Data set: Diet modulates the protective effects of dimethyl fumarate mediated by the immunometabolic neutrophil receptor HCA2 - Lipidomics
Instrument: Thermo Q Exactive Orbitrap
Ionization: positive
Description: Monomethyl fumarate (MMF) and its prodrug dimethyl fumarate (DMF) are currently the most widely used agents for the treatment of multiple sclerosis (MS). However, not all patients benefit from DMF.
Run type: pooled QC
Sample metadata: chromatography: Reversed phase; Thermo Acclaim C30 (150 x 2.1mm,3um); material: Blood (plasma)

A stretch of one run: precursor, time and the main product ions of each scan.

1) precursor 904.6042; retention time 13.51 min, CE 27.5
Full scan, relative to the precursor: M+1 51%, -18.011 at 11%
> 30 %: 146.9821 653.5504 91.9502 86.0967 777.5369 836.6073
10–30 %: 631.5657 811.0159 681.8057 232.0309

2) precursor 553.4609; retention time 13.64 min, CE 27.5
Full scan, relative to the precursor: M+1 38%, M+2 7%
> 30 %: 553.4603 91.9490 91.9545
10–30 %: 174.9283 316.2051 294.7476 108.8909 247.9202

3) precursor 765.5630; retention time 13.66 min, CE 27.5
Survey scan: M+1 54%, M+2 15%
> 30 %: 235.0907 203.1184 709.4996 236.0987 120.0812
10–30 %: 91.9519 85.0523 146.0606 385.2831 743.4936 165.1344 123.1621 86.8864 88.9483 314.3572 487.9688

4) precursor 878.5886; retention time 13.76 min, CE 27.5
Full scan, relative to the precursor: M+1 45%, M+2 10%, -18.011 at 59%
> 30 %: 146.9818 627.5314 751.5212 605.5510 91.9499
10–30 %: 810.6013 504.2783 492.9049 393.9647

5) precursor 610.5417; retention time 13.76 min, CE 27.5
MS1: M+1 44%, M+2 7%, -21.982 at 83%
> 30 %: 610.5414
10–30 %: 355.0727 204.2135 602.1924 299.7900
≤ 10 %: 101.0033

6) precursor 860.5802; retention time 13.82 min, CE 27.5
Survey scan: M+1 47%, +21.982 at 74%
> 30 %: 222.0142 91.9529
10–30 %: 120.9665 135.1719 162.8757 63.0265 81.0423

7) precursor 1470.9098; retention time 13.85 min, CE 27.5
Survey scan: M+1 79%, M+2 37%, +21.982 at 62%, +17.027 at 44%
> 30 %: 204.0873 264.2696 186.0766 126.0553
10–30 %: 138.0558 290.0879 144.0660 618.6178 282.2792
≤ 10 %: 168.0661 252.2697 497.0298 810.9473 1016.9520 1442.8517 864.5797 184.9276

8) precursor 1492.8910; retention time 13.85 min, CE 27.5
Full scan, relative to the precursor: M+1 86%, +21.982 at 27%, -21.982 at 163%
> 30 %: 1185.7991
≤ 10 %: 982.7083 1448.8809 1355.6748 1407.2469 576.0327 1159.5170 467.6869 1131.4708

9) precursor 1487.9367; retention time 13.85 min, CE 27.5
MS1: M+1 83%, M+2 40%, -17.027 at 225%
> 30 %: 204.0873 264.2694 186.0767
10–30 %: 144.0660 618.6164 126.0553 138.0557 290.0862 168.0665
≤ 10 %: 1089.1639 520.1083 260.9615 282.2794 600.6043 125.0058

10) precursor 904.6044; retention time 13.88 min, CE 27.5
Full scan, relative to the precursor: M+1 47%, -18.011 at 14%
> 30 %: 146.9822 91.9517 653.5496 777.5446 836.6155 86.0966
10–30 %: 210.8508 205.9783

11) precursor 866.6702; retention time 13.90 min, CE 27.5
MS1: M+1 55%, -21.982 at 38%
> 30 %: 866.6713 184.0741 91.9516
≤ 10 %: 426.7024

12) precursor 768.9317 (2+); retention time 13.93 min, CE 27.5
> 30 %: 1185.8073 352.0637 184.0746
10–30 %: 768.9346 315.8312 724.9270 399.8213 144.1296 270.5389 202.7247 226.4277 121.4799 127.3216

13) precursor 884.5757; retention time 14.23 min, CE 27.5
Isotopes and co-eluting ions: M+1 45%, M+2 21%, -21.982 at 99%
> 30 %: 884.5812 91.9492
10–30 %: 91.9552 346.1718 65.0907 111.8428 395.8915 211.9079 106.9130

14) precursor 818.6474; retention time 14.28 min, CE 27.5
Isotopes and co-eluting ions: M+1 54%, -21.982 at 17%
> 30 %: 818.6490 184.0732
10–30 %: 91.9493
≤ 10 %: 406.7178 219.9276 219.0006 68.9966

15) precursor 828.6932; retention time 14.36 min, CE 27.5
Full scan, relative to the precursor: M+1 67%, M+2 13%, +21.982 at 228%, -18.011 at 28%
> 30 %: 184.0739 91.9520
10–30 %: 648.6249 282.2815 766.2101 212.9600 416.3159 112.0770 302.2618 117.9687

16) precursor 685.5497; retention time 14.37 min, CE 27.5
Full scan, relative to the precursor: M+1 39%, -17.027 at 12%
> 30 %: 639.4562 196.1655 390.7872 209.1837 134.1508 120.1347

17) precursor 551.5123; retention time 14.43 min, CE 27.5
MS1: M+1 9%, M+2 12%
> 30 %: 91.9522 107.0496 149.0601 108.0528 71.0859 57.0705 85.1013 184.1033 168.0751 95.0860 98.1058

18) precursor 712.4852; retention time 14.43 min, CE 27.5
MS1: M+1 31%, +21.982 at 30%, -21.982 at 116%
> 30 %: 470.2629 91.9530 712.4865 142.9771 494.3938
10–30 %: 578.7113 347.0871 75.0907 142.9491 124.8789 58.0026

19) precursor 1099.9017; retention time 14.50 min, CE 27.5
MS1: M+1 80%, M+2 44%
> 30 %: 91.9519
10–30 %: 1083.1152 779.3334 520.9186 531.1495 510.2050

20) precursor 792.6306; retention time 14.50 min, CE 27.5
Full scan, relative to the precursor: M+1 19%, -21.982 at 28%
> 30 %: 792.6349 91.9509 184.0738
10–30 %: 336.3482 524.1837 276.7471 182.8037 457.2410 534.2982 82.0856

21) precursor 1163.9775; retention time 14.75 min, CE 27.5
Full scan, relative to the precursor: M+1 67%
> 30 %: 633.5082 91.9543 91.9479
10–30 %: 464.9123 117.0111

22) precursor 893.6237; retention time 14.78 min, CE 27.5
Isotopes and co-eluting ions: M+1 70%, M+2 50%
> 30 %: 652.6021 776.5944
10–30 %: 86.0968 91.9494 835.6656 146.9823
≤ 10 %: 184.0742 825.5546 556.4886 217.7563 139.8908 343.8780 63.9836

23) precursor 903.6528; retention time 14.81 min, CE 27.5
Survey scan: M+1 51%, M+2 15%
> 30 %: 652.6022 776.5950
10–30 %: 86.0967 835.6698 146.9822
≤ 10 %: 91.9491

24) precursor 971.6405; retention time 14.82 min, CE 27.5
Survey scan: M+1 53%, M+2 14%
> 30 %: 652.6022 776.5961
10–30 %: 86.0966 835.6721 146.9816
≤ 10 %: 91.9540 91.9477 869.9395 501.5075 825.4701 808.0222 294.2023 279.1022 804.9160 156.9398 209.7709

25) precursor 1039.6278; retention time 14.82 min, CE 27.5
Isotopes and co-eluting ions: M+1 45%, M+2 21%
> 30 %: 652.6020 776.5956 835.6693
10–30 %: 86.0967 91.9536
≤ 10 %: 146.9827 204.0265 782.4953 584.2515 734.1131 617.8853 855.2754 92.9971

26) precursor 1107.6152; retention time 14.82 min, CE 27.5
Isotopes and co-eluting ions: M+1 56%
> 30 %: 652.5994 776.5963 835.6732 91.9511
10–30 %: 146.9819 86.0965
≤ 10 %: 485.5865 846.0333 317.7627 390.0338

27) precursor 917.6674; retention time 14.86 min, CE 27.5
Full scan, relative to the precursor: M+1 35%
> 30 %: 652.6008 776.5909 91.9511
10–30 %: 86.0969 184.0737 146.9824
≤ 10 %: 809.0051 491.8996 305.1888 83.0834 69.9016 87.1247

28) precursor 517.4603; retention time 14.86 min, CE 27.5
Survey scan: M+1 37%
> 30 %: 517.4632
10–30 %: 91.9538
≤ 10 %: 91.9476 265.1807 208.0001 415.2691 68.0644 164.8891 57.0704

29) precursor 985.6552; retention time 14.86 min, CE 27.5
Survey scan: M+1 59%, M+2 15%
> 30 %: 652.6047 776.5948 91.9529
10–30 %: 86.0968 835.6666 146.9822 769.8071 418.7933 219.8740 248.2783

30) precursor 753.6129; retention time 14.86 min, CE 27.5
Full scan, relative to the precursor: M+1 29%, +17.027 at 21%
> 30 %: 184.0736
≤ 10 %: 142.0770 436.3461 102.9324 91.9514 83.8781 53.9941

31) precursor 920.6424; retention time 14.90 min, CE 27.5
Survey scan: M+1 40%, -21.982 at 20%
> 30 %: 652.6040 776.5924
10–30 %: 91.9540 86.0967 91.9479 835.6703 697.7719 146.9822
≤ 10 %: 254.2830

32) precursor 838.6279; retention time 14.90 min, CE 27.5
> 30 %: 146.9821 655.6203 86.0967 779.6003 654.6082
10–30 %: 184.0737 653.6050 91.9534 148.9866
≤ 10 %: 87.1001 603.1692 128.8576 152.1051 100.1018 123.8906

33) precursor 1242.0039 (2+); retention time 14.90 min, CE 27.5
> 30 %: 652.6027 776.5962 835.6683
10–30 %: 777.6014 653.6060 836.6790
≤ 10 %: 1758.9344 329.4478 439.4295 183.5639

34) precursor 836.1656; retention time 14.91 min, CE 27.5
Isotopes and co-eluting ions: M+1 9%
> 30 %: 652.6024 86.0967
10–30 %: 146.9824 776.5961 653.6058 91.9536
≤ 10 %: 777.5944 91.9474

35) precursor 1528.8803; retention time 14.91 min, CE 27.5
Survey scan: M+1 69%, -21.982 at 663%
> 30 %: 1199.8169
10–30 %: 652.6000 735.2009 580.1259 299.5691 449.8670 131.2751 126.9615 117.1849

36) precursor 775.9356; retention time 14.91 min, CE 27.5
> 30 %: 184.0739 239.0956 225.0434 240.0955 167.0562 241.0925 227.0406
10–30 %: 226.0439 300.0634 299.0612 301.0602 91.0581 91.9527 221.0858 352.0644 149.0461 168.0571 242.0952

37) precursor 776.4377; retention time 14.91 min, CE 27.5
> 30 %: 239.0959 241.0923 167.0561 225.0436 240.0960 184.0740 301.0590 652.6006 227.0409
10–30 %: 226.0444 299.0627 352.0616 91.9540 91.0576 300.0627 221.0848 146.9822 91.9477

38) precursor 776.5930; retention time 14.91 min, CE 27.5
> 30 %: 239.0952 241.0932 184.0745 652.5975 227.0408 240.0963 167.0560 225.0441 301.0622 352.0640
10–30 %: 299.0631 226.0466 91.0580 169.0540 146.9828 91.9488 300.0650 223.0830

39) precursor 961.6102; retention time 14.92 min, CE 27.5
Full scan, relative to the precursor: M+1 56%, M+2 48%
> 30 %: 652.5993 776.5978 91.9534
10–30 %: 86.0968 146.9825 835.6596 427.9234 446.9290 184.9535 288.0558 102.0835

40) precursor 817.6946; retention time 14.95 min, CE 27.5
> 30 %: 184.0740
10–30 %: 185.0776
≤ 10 %: 186.0785 86.0967

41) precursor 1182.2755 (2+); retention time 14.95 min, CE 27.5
> 30 %: 776.5936 1199.8148 652.6020 835.6713 777.5919 653.6130
10–30 %: 1761.8389 745.7473 347.9614 389.0745 188.0168 167.8029 192.3713

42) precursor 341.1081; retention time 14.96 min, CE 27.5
> 30 %: 299.0628
≤ 10 %: 281.0516 91.9532 197.2007

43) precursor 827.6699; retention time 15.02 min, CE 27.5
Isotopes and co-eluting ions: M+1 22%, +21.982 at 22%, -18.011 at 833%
> 30 %: 184.0739
10–30 %: 185.0774 91.9536
≤ 10 %: 692.5787 272.7296 89.8638 131.1453

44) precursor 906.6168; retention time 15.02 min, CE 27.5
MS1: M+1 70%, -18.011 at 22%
> 30 %: 146.9822 86.0967 655.5659 779.5601 838.6335 91.9550 91.9486
10–30 %: 597.4281 84.1117 636.6644 161.8256 78.0600

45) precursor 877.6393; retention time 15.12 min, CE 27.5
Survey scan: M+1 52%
> 30 %: 626.5866 750.5790
10–30 %: 86.0966 809.6536 146.9822 184.0732
≤ 10 %: 91.9487 91.9548 750.4490 616.6707 367.6582 185.0766 115.9795

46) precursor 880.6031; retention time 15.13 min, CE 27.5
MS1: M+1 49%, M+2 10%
> 30 %: 146.9821 91.9516 629.5480 753.5442 86.0966
10–30 %: 812.6059 752.4936 368.0950 196.9152

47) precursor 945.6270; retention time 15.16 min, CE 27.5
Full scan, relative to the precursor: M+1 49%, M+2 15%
> 30 %: 626.5866 750.5801 91.9510
10–30 %: 86.0967 809.6407 146.9824 217.1506
≤ 10 %: 179.0332 378.7624 399.0328 304.0240 153.8208 152.8941 73.8891

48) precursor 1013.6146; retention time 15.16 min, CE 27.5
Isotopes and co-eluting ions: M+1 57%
> 30 %: 750.5757 626.5903 91.9512 809.6431
10–30 %: 86.0966 968.3314 893.5017 146.9823 206.9501 428.9234

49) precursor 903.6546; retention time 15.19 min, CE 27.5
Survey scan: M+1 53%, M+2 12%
> 30 %: 652.6026 776.5968
10–30 %: 86.0968 91.9514 835.6635 146.9822
≤ 10 %: 588.0947 329.2858 297.7559 83.0565 221.9671

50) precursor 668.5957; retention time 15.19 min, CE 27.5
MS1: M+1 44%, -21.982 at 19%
> 30 %: 668.5975
10–30 %: 91.9513
≤ 10 %: 569.9044 523.3560 87.9904 57.0705 66.0497

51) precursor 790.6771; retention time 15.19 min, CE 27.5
> 30 %: 184.0740
≤ 10 %: 86.0967 185.0776 186.0783

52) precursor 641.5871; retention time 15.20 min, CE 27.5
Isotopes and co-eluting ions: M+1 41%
> 30 %: 91.9494 71.0858 234.1653 516.0894 57.0704 473.7482 214.0826 192.8633 194.8185 99.0399

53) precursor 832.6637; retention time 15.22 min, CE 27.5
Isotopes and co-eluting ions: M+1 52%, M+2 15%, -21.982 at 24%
> 30 %: 832.6664
≤ 10 %: 91.9494 184.0751 91.9546 208.1636

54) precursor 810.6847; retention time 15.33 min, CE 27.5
> 30 %: 184.0740 627.5910 264.2693 751.5861 146.9823 86.0968
10–30 %: 91.9487
≤ 10 %: 626.5839 91.9546 280.8174 147.9858 87.0997 79.9197

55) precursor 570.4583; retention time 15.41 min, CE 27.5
> 30 %: 570.4578 95.0858
10–30 %: 91.9490 81.0702 514.3951 57.0703 91.9552 71.0858 67.0546 513.3929 109.1014 83.0856 69.0700 85.1016 121.1017 272.2993 135.1178 167.8036

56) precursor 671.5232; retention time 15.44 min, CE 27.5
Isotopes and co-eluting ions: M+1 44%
> 30 %: 671.5252
10–30 %: 585.4462 567.4411 91.9519
≤ 10 %: 615.4647 529.3900 485.3246 541.3884 607.2153 176.9576 76.8921 447.9810 271.7802 124.0303 119.0162

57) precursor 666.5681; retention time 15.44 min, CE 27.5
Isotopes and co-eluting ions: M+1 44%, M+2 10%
> 30 %: 91.9530
10–30 %: 142.9147 319.2991 341.3505 375.2880 256.9882 126.8600 79.0840

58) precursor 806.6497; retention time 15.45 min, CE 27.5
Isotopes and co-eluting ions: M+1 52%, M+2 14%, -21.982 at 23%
> 30 %: 806.6503
≤ 10 %: 184.0743 91.9493 626.5942 91.9546 387.2900 430.7650 220.0201 404.3160 346.8799 111.1400 153.1514

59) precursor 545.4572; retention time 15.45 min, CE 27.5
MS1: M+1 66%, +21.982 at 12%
> 30 %: 545.4575
≤ 10 %: 91.9513 219.1029 360.9800 135.1433

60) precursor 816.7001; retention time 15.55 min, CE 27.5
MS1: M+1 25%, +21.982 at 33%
> 30 %: 184.0739
≤ 10 %: 185.0775 91.9510 86.0967 186.0787

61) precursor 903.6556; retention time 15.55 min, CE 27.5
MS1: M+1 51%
> 30 %: 652.6028 776.5959
10–30 %: 835.6624 91.9540 86.0966 146.9822 91.9478
≤ 10 %: 677.0782 703.9824 857.7937 184.0743 75.9812

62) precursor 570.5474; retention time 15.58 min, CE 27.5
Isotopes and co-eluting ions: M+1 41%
> 30 %: 570.5513 95.0861 71.0861 81.0704 91.9508 85.1018 69.0702 57.0704 109.1020 67.0548 83.0861 121.1021 552.1158 140.9434
10–30 %: 123.1172 261.2263

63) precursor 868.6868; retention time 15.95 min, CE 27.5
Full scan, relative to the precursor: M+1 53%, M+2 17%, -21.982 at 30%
> 30 %: 868.6866 184.0743
10–30 %: 91.9494
≤ 10 %: 583.6508 658.4456 191.1658 670.8807

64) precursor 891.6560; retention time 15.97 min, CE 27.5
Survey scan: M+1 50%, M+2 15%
> 30 %: 640.6014 764.5943
10–30 %: 86.0966 146.9824 823.6624 91.9516
≤ 10 %: 581.9787 645.5032 459.2880 443.3961 466.2109 254.0367

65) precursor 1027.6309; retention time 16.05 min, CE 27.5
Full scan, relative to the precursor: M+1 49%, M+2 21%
> 30 %: 764.5959 91.9524 640.6036 823.6624
10–30 %: 229.9883 750.4353 688.3752 689.1343 783.7006 182.9750 86.0976 103.8483

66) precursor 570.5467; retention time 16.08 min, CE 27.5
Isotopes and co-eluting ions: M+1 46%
> 30 %: 570.5473 71.0858 57.0703 91.9498 95.0859 81.0702 109.1019 69.0700 225.2200 83.0859 272.2972 85.1013 409.4012 135.1177 163.1178 165.0777 91.9544
10–30 %: 83.0621

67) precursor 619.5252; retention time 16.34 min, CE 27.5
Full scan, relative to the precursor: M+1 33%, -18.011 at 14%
> 30 %: 619.5280 265.2730 91.9491 264.2701
10–30 %: 91.9541 539.3687 605.5600 94.0050 104.9704 143.1862 53.0489 88.9287

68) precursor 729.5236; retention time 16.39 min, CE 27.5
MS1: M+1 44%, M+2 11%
> 30 %: 661.5388 91.9497
10–30 %: 461.3588 439.3753 424.8837 660.8496 687.9671 450.6922 85.0771

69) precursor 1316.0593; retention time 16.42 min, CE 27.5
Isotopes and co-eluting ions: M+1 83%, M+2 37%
> 30 %: 91.9487 91.9549 222.8891 1313.9817 91.1289 172.0026 177.0478

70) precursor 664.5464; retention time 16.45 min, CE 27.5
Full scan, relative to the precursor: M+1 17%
> 30 %: 664.5486 496.2752 91.9522 495.2669
10–30 %: 309.3726 629.4096 573.6887 250.8745 407.3953 493.5197 205.8870 297.2780 518.2900

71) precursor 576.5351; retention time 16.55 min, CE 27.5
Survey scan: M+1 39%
> 30 %: 91.9525 293.4608
10–30 %: 129.6127 107.9820 62.2563 68.9467 57.8693

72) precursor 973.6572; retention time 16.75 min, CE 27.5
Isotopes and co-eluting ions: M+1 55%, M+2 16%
> 30 %: 654.6172 778.6082
10–30 %: 91.9539 86.0968 837.6766 146.9826 91.9477
≤ 10 %: 903.7519 226.2746 169.1823 399.3417 532.2913 165.1433 319.2010 407.7466 104.9663

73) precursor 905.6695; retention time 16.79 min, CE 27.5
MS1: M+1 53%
> 30 %: 654.6180 778.6104
10–30 %: 86.0966 837.6822 146.9823
≤ 10 %: 91.9540 91.9478 184.0734

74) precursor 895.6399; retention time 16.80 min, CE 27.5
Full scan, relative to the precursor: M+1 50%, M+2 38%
> 30 %: 654.6165 778.6136 91.9540 86.0968
10–30 %: 91.9478 146.9823 837.6706 849.2001 237.1211
